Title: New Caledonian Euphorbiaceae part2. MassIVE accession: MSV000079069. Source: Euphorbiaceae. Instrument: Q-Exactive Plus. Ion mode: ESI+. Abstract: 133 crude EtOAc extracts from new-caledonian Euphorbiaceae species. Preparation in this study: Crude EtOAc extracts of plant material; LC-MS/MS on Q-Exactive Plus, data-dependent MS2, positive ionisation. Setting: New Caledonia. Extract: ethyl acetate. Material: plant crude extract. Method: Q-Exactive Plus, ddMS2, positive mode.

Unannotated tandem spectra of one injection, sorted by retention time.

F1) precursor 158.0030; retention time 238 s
strong (>30%): 106.9922 125.0026 128.9508
medium (5-30%): 97.0080 55.9351 78.9975 135.9453 115.9643 117.9597 102.0917 146.9612 74.9381
weak (<5%): 90.9480 107.9507 88.9688 153.9557 136.0644 72.9376 95.0494 114.9717 76.9335 117.9349 57.0706 89.9404 73.9455 108.0334 145.0697 125.9612

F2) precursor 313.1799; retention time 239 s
strong (>30%): 211.1117 267.1741 313.1794
medium (5-30%): 212.1148 268.1775 173.0962 225.1272 147.0804 199.1115
weak (<5%): 197.0964 227.1424 107.0858 213.1273 185.0959 159.0806 239.1437 69.0705 295.1696 187.1116 253.1581 237.1276 145.0644 95.0859 115.0753 161.0963 81.0704

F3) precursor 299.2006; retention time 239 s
strong (>30%): 201.1272 299.2000 175.1117 187.1117 187.0753 173.0961 211.1116 239.1427 199.1119
medium (5-30%): 97.0652 281.1898 197.0958 159.0803 213.1266 95.0859 229.1225 257.1533 81.0703 215.1426 185.0963 147.0804 215.1067 145.0645 171.0802 241.1587 109.1015 225.1275 83.0860

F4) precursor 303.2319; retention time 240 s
strong (>30%): 303.2318 149.0960 255.2103 123.1169 109.1014 175.1116 285.2211
medium (5-30%): 189.1274 163.1116 121.1012 243.1380 107.0857 273.2211 147.1169 217.1580 93.0702 95.0858 199.1480 275.1276 135.0803 187.0749 133.1011 81.0705 229.1588 257.2256 147.0803 256.2138 145.1012

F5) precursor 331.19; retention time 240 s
strong (>30%): 331.1894 203.1066 267.1740 189.1273 243.1374 285.1847 225.1272 303.1951
medium (5-30%): 95.0858 215.1429 299.1637 313.1797 81.0703 171.1165 215.1070 201.1279 257.1888 245.1538 243.1740 295.1700 199.1112 229.1227 189.0911 187.0750 227.1068 211.1113 232.1063 217.1224

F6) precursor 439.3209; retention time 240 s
strong (>30%): 107.0858 95.0859 133.1011 109.1015 121.1013 119.0856 161.1324 159.1167 173.1324 147.1167 135.1164 187.1479 421.3120 81.0703 145.1013 157.1012 175.1480 123.1170 93.0704 185.1322 105.0702 403.2973 201.1640 171.1171 69.0705 213.1636 83.0860 123.0803

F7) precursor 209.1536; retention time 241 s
strong (>30%): 57.0706
medium (5-30%): 109.0651 97.0652 107.0858 139.0753 149.1324 95.0859 57.0342 167.1430 111.0806 71.0861 209.1531 137.0961 123.0806 125.0960 109.1014 85.0653 93.0703 121.1013 153.0910 203.9384 99.0808 186.9274 191.1430 81.0704 69.0706 117.9598 67.0548

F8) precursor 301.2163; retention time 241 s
strong (>30%): 175.1117 189.1274 201.1273 187.0753 187.1117 95.0859 241.1582 205.1221 283.2052 199.1118
medium (5-30%): 109.1015 147.0804 301.2157 213.1272 173.0961 191.1067 159.0806 185.0960 227.1430 133.0648 81.0705 161.0959 171.0806 215.1427 149.0961 145.0648 219.1018 243.1747

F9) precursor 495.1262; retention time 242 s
strong (>30%): 495.1259
medium (5-30%): 114.0916 65.8840 94.8716 201.9264 249.2500 313.2027 310.3157 58.9547
weak (<5%): 54.0451 149.0964

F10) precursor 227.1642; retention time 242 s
strong (>30%): 57.0706
medium (5-30%): 85.0652 139.0754 107.0858 95.0859 209.1535 123.0805 57.0342 125.0963 109.1014 97.0651 109.0650
weak (<5%): 153.0914 111.0807 149.1324 81.0703 93.0702 121.1017 137.0963 179.1428 73.0655 58.0738 167.1432 163.1481 69.0705 119.0856 181.1585 71.0862

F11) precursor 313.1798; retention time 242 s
strong (>30%): 285.1845 267.1740 313.1794 211.1116 225.1272 217.0858
medium (5-30%): 95.0859 243.1014 229.0853 197.0959 69.0705 81.0703 239.1064 185.0964 203.1063 64.0218 83.0860 286.1883 295.1690 215.1066 211.0760 201.0909 225.0923 227.1064 85.0652 189.0915 199.1113 252.1507

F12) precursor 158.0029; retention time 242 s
strong (>30%): 106.9923 125.0027 128.9509
medium (5-30%): 97.0080 55.9351 78.9976 115.9643 135.9454 117.9598 102.0917 146.9614 90.9482 74.9381 107.9508
weak (<5%): 76.9335 72.9377 88.9690 114.9718 153.9557 117.9351 63.0028 158.0031

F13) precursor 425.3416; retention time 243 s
strong (>30%): 95.0859 81.0704 109.1015 121.1014 137.1326 135.1169 107.0859 133.1013 123.1170 147.1169 159.1167 185.1324 145.1012 161.1326 119.0858 163.1481 149.1325
medium (5-30%): 199.1482 187.1482 93.0703 105.0701 173.1325 69.0705 191.1793 189.1637 143.0856 131.0857 157.1011

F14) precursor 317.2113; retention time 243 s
strong (>30%): 317.2103 203.1065 165.0909
medium (5-30%): 191.1066 257.1535 179.1064 229.1220 275.1637 299.2001 95.0859 217.1222 205.1227 215.1072 187.0752 63.9966 163.0752 175.0753 189.0910 149.0593 211.1481 81.0703 109.1014 204.1101 147.1165 121.1009 171.0801 257.1889 201.0909

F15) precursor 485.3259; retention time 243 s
strong (>30%): 201.1637 147.1167 161.1324 173.1324 159.1168 145.1012 133.1011
medium (5-30%): 95.0858 187.1483 175.1481 109.1012 119.0855 121.1011 107.0857 215.1790 135.1167 219.1381 189.1637 149.1325 467.3181 233.1539 105.0701 81.0704 203.1794 163.1480 205.1221 185.1322 421.3085

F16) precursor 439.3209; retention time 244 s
strong (>30%): 95.0859 119.0857 109.1014 107.0857 121.1014 147.1168 133.1013 145.1011 173.1325 161.1325 159.1168 135.1169 187.1484 81.0703 69.0705 93.0703 201.1637 175.1480 203.1429 185.1326 157.1011 171.1166 199.1481 421.3102 97.1016 105.0702 123.1169 149.1327

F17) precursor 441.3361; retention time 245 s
strong (>30%): 121.1014 95.0859 107.0858 109.1016 81.0704 161.1324 159.1167 135.1170 119.0856 133.1011 147.1168 145.1011 187.1478 69.0706 123.1172 105.0702 185.1322 149.1325 97.1017 93.0703 173.1327 175.1480 189.1630 205.1591 97.0651 83.0860 171.1168 163.1481

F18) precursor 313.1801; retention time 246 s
strong (>30%): 313.1794 227.1066 225.0911 83.0861
medium (5-30%): 295.1689 267.1740 211.1117 205.0859 55.0550 99.0807 243.1011 285.1845 95.0859 145.0647 225.1266 213.0915 81.0703 239.1066 215.1067 69.0704 121.1011 267.1381 253.1215 107.0858 189.0916 229.1221 201.0910 187.0755

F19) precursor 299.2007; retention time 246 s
strong (>30%): 201.1273 175.1117 187.0753
medium (5-30%): 97.0652 299.2007 145.0648 159.0804 257.1534 229.1222 187.1114 239.1429 215.1068 133.0649 203.1064 69.0705 256.1458 197.0962 213.1271 111.0807 202.1308 199.1116 95.0859 281.1898 211.1120 173.0961 191.1069 241.1587 189.1275

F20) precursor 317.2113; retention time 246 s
strong (>30%): 317.2104 163.0754 275.1642 203.1066
medium (5-30%): 121.1013 171.0804 213.1272 165.0912 95.0860 147.0805 191.1066 299.1998 257.1544 239.1434 109.1015 175.0751 121.0284 215.1068 205.1221 189.1275 229.1219 189.0908 217.1219 276.1671 81.0703 161.0594 133.1012 159.0801

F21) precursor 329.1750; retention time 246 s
strong (>30%): 329.1746 297.1486
medium (5-30%): 211.0754 99.0808 205.0859 298.1514 279.1377 237.0907 63.9954 253.1225 199.0747 283.1700
weak (<5%): 311.1647 95.0860 191.0705 227.1064 198.0674 187.0747 81.0705 57.0343 213.0908 203.0700 109.1014 69.0703 85.0651 107.0858 241.1225 300.0873

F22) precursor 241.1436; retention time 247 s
strong (>30%): 57.0706 223.1328
medium (5-30%): 84.9602 85.0654 177.1275 121.1014 97.0652 162.9736 149.1327 95.0860 137.1326 195.1381 107.0860 167.0703 180.9844 83.0497 139.0755 159.1169 93.0704 139.1118 111.0807 199.1118 149.0601 205.1221 135.1169 69.0705 121.0651 123.0807

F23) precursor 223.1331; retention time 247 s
strong (>30%): 57.0706
medium (5-30%): 121.1014 97.0651 107.0858 93.0704 223.1315 155.9747 95.0859 83.0496 85.0652 62.0191 121.0650 177.1274 137.1324 111.0807 149.1325 81.0704 69.0705 139.1117 159.1169 135.1170 55.0549 149.0597 139.0751
weak (<5%): 119.0856 177.9562 123.1166 123.0807

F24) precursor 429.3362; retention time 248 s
strong (>30%): 191.1794 95.0859 121.1014 135.1168 161.1326 145.1013 107.0859 109.1015 133.1012 205.1224 147.1168 159.1169 119.0858 81.0704 185.1326 123.1171 189.1634 149.1326 173.1324 163.1480 203.1435 187.1480 93.0703 99.0445 203.1795 177.1272
medium (5-30%): 189.1277 157.1008

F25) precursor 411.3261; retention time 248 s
strong (>30%): 95.0860 191.1795 121.1014 135.1169 107.0859 81.0704 109.1014 133.1013 161.1324 145.1012 159.1170 147.1170 205.1223 119.0858 137.1325 185.1326 149.1325 123.1170 203.1431
medium (5-30%): 163.1117 189.1637 93.0704 175.1480 203.1797 105.0703 173.1321 163.1479 177.1274

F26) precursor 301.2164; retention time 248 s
strong (>30%): 175.1118 201.1274 241.1586 189.1275 283.2056 95.0859 187.1118 199.1118 109.1014
medium (5-30%): 185.0961 149.0961 133.0648 159.0804 243.1744 301.2158 85.0654 240.1503 171.0803 213.1269 147.0805 81.0704 227.1433 215.1429 145.0650 64.0853 157.0648 173.0959 121.0652

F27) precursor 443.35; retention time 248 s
strong (>30%): 95.0860 135.1169 161.1326 159.1169 147.1169 121.1013 145.1012 109.1015 107.0858 133.1012 119.0858 81.0704 187.1481 189.1640 149.1325 123.1171 163.1482 191.1795 199.1480 173.1328 175.1482 203.1795 93.0703 153.0911 63.9597 201.1635 203.1432
medium (5-30%): 185.1324

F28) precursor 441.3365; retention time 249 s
strong (>30%): 133.1013 173.1326 95.0860 107.0859 121.1015 109.1015 159.1168 147.1169 135.1170 119.0857 187.1483 81.0704 161.1325 145.1014 201.1637 175.1483 199.1479 185.1329 64.0660 123.1170 105.0703 171.1167 131.0857 149.1326 93.0703 191.1437 163.1479 157.1013

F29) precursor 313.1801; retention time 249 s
strong (>30%): 285.1848 267.1743 313.1796 211.1118 217.0860 225.1272
medium (5-30%): 243.1018 229.0858 197.0962 95.0860 239.1067 69.0705 295.1696 83.0860 185.0963 225.0916 85.0653 227.1070 211.0771 201.0912 81.0705 286.1884 199.1122 253.1224 55.0550 171.0807 227.1420 277.1587

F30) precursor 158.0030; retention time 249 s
strong (>30%): 106.9923 125.0027
medium (5-30%): 128.9509 97.0080 55.9351 78.9976 115.9643 135.9454 117.9598 146.9613 74.9381 102.0918 90.9481
weak (<5%): 88.9689 76.9335 107.9508 153.9559 72.9377 114.9717 117.9350 133.9746 63.0028 130.0080 73.9455 158.0029 125.9609
